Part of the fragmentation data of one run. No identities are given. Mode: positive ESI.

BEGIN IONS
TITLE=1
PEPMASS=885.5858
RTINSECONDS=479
301.139 6
413.264 37
414.268 8
415.276 4
493.383 3
493.454 3
494.382 4
495.299 100
496.305 40
497.299 10
END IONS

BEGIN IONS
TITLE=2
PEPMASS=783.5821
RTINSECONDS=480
189.017 4
279.152 5
301.139 19
391.282 39
392.285 17
393.295 71
394.296 20
395.298 5
413.266 100
414.269 30
END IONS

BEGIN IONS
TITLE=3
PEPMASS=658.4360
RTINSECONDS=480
201.129 33
228.137 56
246.148 75
256.132 45
274.143 100
292.153 90
310.163 44
486.282 63
546.301 41
598.405 88
END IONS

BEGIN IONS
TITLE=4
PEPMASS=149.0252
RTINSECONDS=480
105.957 44
106.064 48
123.966 100
132.085 39
133.091 34
133.959 27
134.078 47
134.095 67
135.105 29
149.023 45
END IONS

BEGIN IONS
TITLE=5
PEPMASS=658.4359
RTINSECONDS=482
219.137 44
225.075 54
228.139 50
246.150 74
274.142 86
292.152 100
310.164 50
546.294 49
549.337 45
598.400 85
END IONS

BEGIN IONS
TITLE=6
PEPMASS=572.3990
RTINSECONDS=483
175.111 12
202.122 28
248.127 41
266.137 22
400.245 31
460.266 27
461.266 13
512.373 21
513.372 11
572.392 100
END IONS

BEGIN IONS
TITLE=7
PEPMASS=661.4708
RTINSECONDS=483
179.070 10
201.129 8
225.073 31
246.150 9
549.340 20
550.344 11
599.412 9
658.430 16
659.429 23
661.464 100
END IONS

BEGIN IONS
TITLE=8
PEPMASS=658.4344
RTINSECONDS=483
151.076 43
179.071 60
225.076 100
228.138 41
256.133 52
292.154 37
377.185 59
549.339 96
598.401 46
658.426 83
END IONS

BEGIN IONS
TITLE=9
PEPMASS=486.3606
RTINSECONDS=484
147.121 5
262.104 22
263.108 6
317.237 5
374.230 65
375.234 24
375.273 6
377.242 5
483.294 14
486.354 100
END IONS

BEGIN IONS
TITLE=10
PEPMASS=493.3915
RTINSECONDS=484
167.072 33
175.151 30
248.136 40
269.135 38
347.163 33
379.202 34
381.262 59
382.267 44
491.324 40
493.385 100
END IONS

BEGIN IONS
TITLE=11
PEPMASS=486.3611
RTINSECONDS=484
189.028 4
244.097 4
262.104 22
263.107 5
349.416 4
373.203 5
374.229 100
375.233 21
484.279 4
484.307 4
END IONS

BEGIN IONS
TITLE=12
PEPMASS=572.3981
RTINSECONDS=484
202.121 41
248.126 62
331.231 25
348.137 22
400.243 21
460.269 52
461.272 23
512.372 24
513.365 22
572.390 100
END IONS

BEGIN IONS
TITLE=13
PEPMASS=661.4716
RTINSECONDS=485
179.071 13
207.067 12
225.074 30
377.195 9
489.310 8
489.320 8
549.336 35
550.338 10
601.441 17
661.463 100
END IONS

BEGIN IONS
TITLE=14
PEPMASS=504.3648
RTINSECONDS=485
184.981 54
235.049 63
265.060 100
291.111 56
316.897 63
347.178 77
377.186 74
453.888 57
463.297 60
501.340 74
END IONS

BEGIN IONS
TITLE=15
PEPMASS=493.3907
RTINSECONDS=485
65.987 21
155.086 18
215.798 18
269.133 31
316.812 19
318.787 19
381.259 100
382.272 26
404.222 19
491.335 27
END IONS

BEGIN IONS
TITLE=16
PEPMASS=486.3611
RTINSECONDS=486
244.093 9
261.053 6
262.106 39
265.061 13
321.120 10
374.230 91
375.233 18
376.003 5
377.186 7
486.356 100
END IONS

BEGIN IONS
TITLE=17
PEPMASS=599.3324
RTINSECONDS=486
137.107 3
180.954 3
322.042 3
391.284 3
399.778 3
506.292 3
560.874 4
573.221 4
586.829 3
599.326 100
END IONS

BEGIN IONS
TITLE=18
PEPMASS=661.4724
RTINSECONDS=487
133.064 20
161.060 34
179.072 38
189.053 33
207.065 53
225.076 87
489.318 41
549.338 24
601.445 34
661.463 100
END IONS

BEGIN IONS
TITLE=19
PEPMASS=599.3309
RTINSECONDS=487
107.973 24
183.099 40
325.680 21
328.174 20
531.364 23
553.348 20
555.410 21
581.411 20
586.404 23
599.326 100
END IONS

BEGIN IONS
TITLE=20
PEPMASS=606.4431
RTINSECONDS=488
189.124 38
190.125 46
217.120 71
258.148 100
276.160 77
322.164 89
323.169 50
364.181 31
603.408 37
604.423 53
END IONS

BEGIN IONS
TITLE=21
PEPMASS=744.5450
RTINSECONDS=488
205.088 100
216.136 55
251.093 75
308.150 77
463.235 53
572.385 57
573.400 53
632.422 58
688.510 54
742.501 76
END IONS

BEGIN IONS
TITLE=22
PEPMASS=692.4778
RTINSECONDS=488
211.063 30
284.140 34
390.268 28
416.272 23
610.473 21
611.470 24
632.452 73
633.429 32
689.512 36
692.473 100
END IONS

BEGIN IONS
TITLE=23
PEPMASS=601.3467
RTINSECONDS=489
133.082 5
136.111 5
258.150 7
319.161 5
336.194 5
371.216 5
421.250 5
599.323 7
599.386 6
601.339 100
END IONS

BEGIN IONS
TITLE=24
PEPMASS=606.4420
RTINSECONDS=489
149.095 95
189.126 52
190.122 59
217.118 56
235.135 48
258.146 100
276.162 77
337.183 43
603.348 58
606.442 44
END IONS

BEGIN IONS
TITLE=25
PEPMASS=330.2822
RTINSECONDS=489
91.056 21
217.136 16
230.153 20
240.268 31
245.180 17
246.135 16
300.233 36
305.761 17
314.248 100
315.253 46
END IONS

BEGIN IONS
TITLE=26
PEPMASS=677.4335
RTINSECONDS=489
205.081 34
233.084 56
243.072 32
279.082 100
280.097 39
297.095 42
439.201 47
447.280 30
505.277 38
617.394 65
END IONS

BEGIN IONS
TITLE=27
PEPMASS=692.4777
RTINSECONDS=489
98.063 50
108.095 49
187.117 53
251.147 63
285.808 50
303.164 57
366.205 50
611.470 49
632.449 100
633.444 51
END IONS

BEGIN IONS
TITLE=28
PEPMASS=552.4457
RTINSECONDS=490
102.095 19
107.051 23
135.079 17
178.123 18
268.167 36
269.179 22
311.294 100
312.299 30
404.034 16
550.625 25
END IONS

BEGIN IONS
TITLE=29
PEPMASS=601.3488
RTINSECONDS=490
109.101 3
184.896 3
254.115 3
269.879 4
302.690 3
441.224 3
598.715 3
599.321 7
599.454 3
601.341 100
END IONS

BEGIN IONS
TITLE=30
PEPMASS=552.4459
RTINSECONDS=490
102.092 17
268.172 38
269.170 14
311.293 100
312.299 46
368.350 19
369.352 15
509.309 14
550.626 21
552.447 22
END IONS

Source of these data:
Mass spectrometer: maXis
Study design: A library of known pharmacologically active compounds was pooled by plate row and analysed by LC-MS/MS to build reference spectra for a spectral library. Each run holds a pool of compounds from one library stock plate, with no biological comparison.
Sample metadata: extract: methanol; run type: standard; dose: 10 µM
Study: NIH Pharmacologically Active Library
MassIVE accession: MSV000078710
